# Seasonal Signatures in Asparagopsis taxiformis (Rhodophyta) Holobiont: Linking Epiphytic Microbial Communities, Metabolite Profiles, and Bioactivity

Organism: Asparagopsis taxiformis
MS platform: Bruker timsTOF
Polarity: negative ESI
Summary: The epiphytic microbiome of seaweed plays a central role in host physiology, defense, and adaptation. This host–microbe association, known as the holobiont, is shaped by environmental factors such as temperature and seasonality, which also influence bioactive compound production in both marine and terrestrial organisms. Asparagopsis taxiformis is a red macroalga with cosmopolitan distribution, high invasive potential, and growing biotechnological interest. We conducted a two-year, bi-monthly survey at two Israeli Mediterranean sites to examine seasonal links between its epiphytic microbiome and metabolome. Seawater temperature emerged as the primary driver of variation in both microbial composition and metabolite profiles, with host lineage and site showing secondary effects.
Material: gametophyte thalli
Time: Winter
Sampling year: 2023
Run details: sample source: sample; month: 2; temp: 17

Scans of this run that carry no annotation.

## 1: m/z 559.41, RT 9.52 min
126.90: 11%;
225.19: 43%;
228.21: 12%;
239.20: 100%;
240.20: 35%;
255.23: 15%;
319.19: 19%;
333.21: 21%;
559.41: 34%

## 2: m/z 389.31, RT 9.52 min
329.29: 100%

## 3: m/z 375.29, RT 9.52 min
281.25: 100%

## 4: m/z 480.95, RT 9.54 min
126.91: 39%;
480.95: 100%

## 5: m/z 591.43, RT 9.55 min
126.90: 15%;
241.21: 16%;
241.22: 22%;
257.21: 24%;
303.12: 14%;
349.21: 32%;
537.60: 11%;
589.39: 22%;
591.40: 12%;
591.43: 100%

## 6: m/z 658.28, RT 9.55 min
126.91: 100%;
284.26: 60%;
656.46: 44%;
658.46: 69%

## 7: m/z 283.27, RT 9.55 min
221.07: 17%;
283.26: 100%

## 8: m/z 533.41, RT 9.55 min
126.91: 30%;
312.29: 9%;
473.39: 100%;
474.39: 43%;
475.39: 13%;
533.36: 9%;
533.38: 6%

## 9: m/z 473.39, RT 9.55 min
219.08: 19%;
473.39: 100%

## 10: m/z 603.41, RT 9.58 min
126.90: 22%;
349.21: 5%;
350.21: 3%;
601.47: 4%;
603.36: 4%;
603.41: 100%

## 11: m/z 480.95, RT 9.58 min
126.91: 41%;
479.36: 8%;
480.95: 100%

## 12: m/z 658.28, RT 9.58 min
656.46: 100%

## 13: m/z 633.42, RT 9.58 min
282.24: 14%;
282.28: 15%;
303.23: 29%;
633.42: 100%;
633.46: 16%

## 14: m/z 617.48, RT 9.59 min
126.91: 30%;
363.18: 100%;
531.37: 68%;
532.37: 26%;
534.36: 28%;
601.45: 72%;
602.45: 44%;
617.47: 37%;
617.48: 53%

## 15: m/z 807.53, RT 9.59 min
126.90: 43%;
147.12: 35%;
161.10: 93%;
253.09: 37%;
329.21: 38%;
329.28: 41%;
333.21: 100%;
491.32: 41%;
492.34: 40%;
533.36: 51%;
562.20: 47%;
807.52: 43%

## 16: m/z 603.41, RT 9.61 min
126.90: 26%;
295.27: 5%;
601.47: 3%;
603.41: 100%

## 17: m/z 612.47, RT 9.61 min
281.25: 95%;
282.26: 29%;
283.26: 8%;
502.58: 5%;
533.35: 19%;
534.36: 6%;
535.34: 4%;
612.44: 10%;
612.47: 100%

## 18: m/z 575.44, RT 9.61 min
227.20: 24%;
239.20: 13%;
240.21: 3%;
241.22: 8%;
242.22: 6%;
321.18: 4%;
333.21: 31%;
334.21: 4%;
335.21: 3%;
511.26: 4%;
573.41: 4%;
575.35: 4%;
575.42: 100%

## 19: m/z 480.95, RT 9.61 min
126.91: 34%;
480.96: 100%

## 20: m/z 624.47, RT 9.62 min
161.05: 4%;
293.18: 4%;
295.27: 100%;
295.29: 4%;
296.27: 13%;
624.47: 89%

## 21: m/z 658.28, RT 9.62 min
284.26: 100%;
658.46: 72%

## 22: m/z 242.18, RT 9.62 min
225.15: 100%;
242.18: 57%

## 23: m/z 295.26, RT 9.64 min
295.27: 100%

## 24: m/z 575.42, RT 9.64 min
126.90: 4%;
227.20: 19%;
228.21: 3%;
239.20: 17%;
240.21: 5%;
241.22: 15%;
242.22: 3%;
269.25: 3%;
295.26: 2%;
321.17: 2%;
333.21: 20%;
334.21: 9%;
573.42: 6%;
575.41: 100%;
575.47: 3%

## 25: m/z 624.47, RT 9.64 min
238.67: 3%;
269.25: 3%;
295.26: 49%;
296.27: 4%;
534.50: 2%;
624.41: 3%;
624.47: 100%

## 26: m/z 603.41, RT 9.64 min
126.91: 73%;
227.20: 17%;
228.20: 7%;
253.22: 9%;
295.27: 6%;
296.26: 5%;
349.21: 6%;
601.42: 14%;
601.47: 11%;
603.41: 100%

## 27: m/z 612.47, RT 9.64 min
174.50: 4%;
255.24: 4%;
261.13: 3%;
271.17: 6%;
281.25: 100%;
282.25: 20%;
283.26: 14%;
307.44: 3%;
456.21: 3%;
533.35: 15%;
534.36: 5%;
612.47: 50%

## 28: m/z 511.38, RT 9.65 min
126.91: 29%;
255.23: 12%;
511.38: 100%

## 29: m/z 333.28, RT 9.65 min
333.28: 100%

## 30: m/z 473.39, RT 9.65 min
473.39: 100%

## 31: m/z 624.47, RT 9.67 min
295.27: 19%;
296.27: 3%;
624.47: 100%

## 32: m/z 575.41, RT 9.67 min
126.91: 6%;
227.20: 10%;
228.20: 4%;
239.20: 35%;
240.20: 9%;
241.22: 5%;
333.21: 8%;
335.21: 5%;
510.27: 4%;
511.27: 5%;
516.30: 3%;
573.43: 8%;
575.42: 100%

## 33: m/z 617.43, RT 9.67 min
363.19: 20%;
387.34: 4%;
531.38: 8%;
532.38: 4%;
601.45: 13%;
602.45: 8%;
617.43: 100%;
617.49: 7%

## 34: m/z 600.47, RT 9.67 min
126.91: 68%;
227.20: 26%;
253.22: 10%;
269.25: 18%;
534.35: 6%;
535.36: 8%;
600.47: 100%

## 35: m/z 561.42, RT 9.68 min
126.90: 9%;
143.03: 8%;
227.20: 100%;
228.21: 13%;
241.22: 33%;
255.24: 13%;
301.21: 10%;
319.20: 11%;
333.21: 12%;
347.22: 15%;
561.42: 64%

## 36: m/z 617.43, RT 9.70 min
319.04: 3%;
363.19: 6%;
364.19: 5%;
488.39: 4%;
531.38: 10%;
532.38: 3%;
601.45: 7%;
602.45: 7%;
615.48: 3%;
617.07: 3%;
617.43: 100%;
617.48: 5%

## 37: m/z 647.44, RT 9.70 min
126.91: 9%;
647.44: 100%;
647.47: 6%

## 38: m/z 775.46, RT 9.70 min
126.91: 4%;
149.57: 2%;
235.08: 4%;
247.17: 90%;
248.17: 18%;
249.19: 100%;
250.19: 18%;
251.20: 2%;
253.09: 9%;
404.98: 2%;
483.26: 4%;
485.28: 13%;
486.28: 4%;
715.44: 3%;
716.45: 2%

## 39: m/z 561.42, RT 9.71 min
227.20: 88%;
241.22: 64%;
255.23: 24%;
319.19: 16%;
333.21: 29%;
426.12: 11%;
561.42: 100%

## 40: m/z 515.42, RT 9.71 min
515.42: 100%

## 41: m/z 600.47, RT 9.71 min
126.91: 100%;
227.19: 7%;
227.20: 20%;
269.25: 32%;
534.36: 10%;
600.47: 67%

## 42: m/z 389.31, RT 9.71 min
329.29: 100%;
332.16: 52%

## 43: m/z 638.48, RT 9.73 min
161.10: 8%;
283.29: 5%;
307.27: 11%;
638.48: 100%

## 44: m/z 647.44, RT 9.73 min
126.90: 13%;
253.22: 11%;
647.44: 100%;
647.54: 10%

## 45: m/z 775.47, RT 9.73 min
235.09: 9%;
247.17: 80%;
248.17: 23%;
249.19: 100%;
250.19: 13%;
253.09: 8%;
483.26: 4%;
484.26: 6%;
485.28: 23%;
486.28: 5%;
716.45: 7%

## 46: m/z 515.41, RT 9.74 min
126.90: 24%;
187.04: 18%;
457.38: 22%;
515.37: 22%;
515.41: 100%

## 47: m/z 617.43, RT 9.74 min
126.90: 17%;
363.18: 35%;
363.22: 9%;
364.18: 11%;
531.37: 39%;
532.38: 14%;
601.45: 60%;
617.43: 100%;
617.47: 18%

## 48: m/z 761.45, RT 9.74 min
126.91: 18%;
161.10: 21%;
235.08: 16%;
247.17: 42%;
248.17: 16%;
249.19: 100%;
250.19: 21%;
329.29: 35%;
483.27: 7%;
485.27: 27%;
486.28: 14%

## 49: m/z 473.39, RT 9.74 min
473.39: 100%

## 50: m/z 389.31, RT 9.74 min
295.27: 61%;
329.29: 100%

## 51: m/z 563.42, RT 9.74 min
126.90: 19%;
227.20: 100%;
241.21: 49%;
561.42: 36%;
563.41: 47%;
563.42: 63%

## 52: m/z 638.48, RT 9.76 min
161.10: 5%;
255.23: 2%;
307.27: 3%;
638.48: 100%

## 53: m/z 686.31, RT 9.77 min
312.29: 73%;
313.30: 38%;
476.27: 30%;
641.57: 100%

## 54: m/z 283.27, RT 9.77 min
282.25: 37%;
283.27: 100%

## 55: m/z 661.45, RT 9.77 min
126.91: 10%;
363.18: 4%;
531.38: 5%;
601.43: 5%;
601.45: 9%;
602.44: 6%;
617.49: 20%;
661.45: 100%

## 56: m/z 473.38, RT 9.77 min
219.09: 23%;
387.28: 25%;
413.22: 21%;
473.29: 34%;
473.39: 100%

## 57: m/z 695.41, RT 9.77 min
695.42: 100%

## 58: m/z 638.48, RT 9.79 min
126.91: 2%;
161.10: 3%;
301.22: 2%;
307.27: 4%;
638.48: 100%

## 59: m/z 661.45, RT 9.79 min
126.90: 2%;
363.18: 4%;
531.37: 3%;
601.43: 5%;
601.45: 6%;
617.48: 6%;
617.49: 7%;
618.49: 2%;
661.45: 100%;
661.49: 3%

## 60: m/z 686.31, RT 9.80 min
126.90: 32%;
312.29: 24%;
517.29: 27%;
640.57: 19%;
641.57: 100%
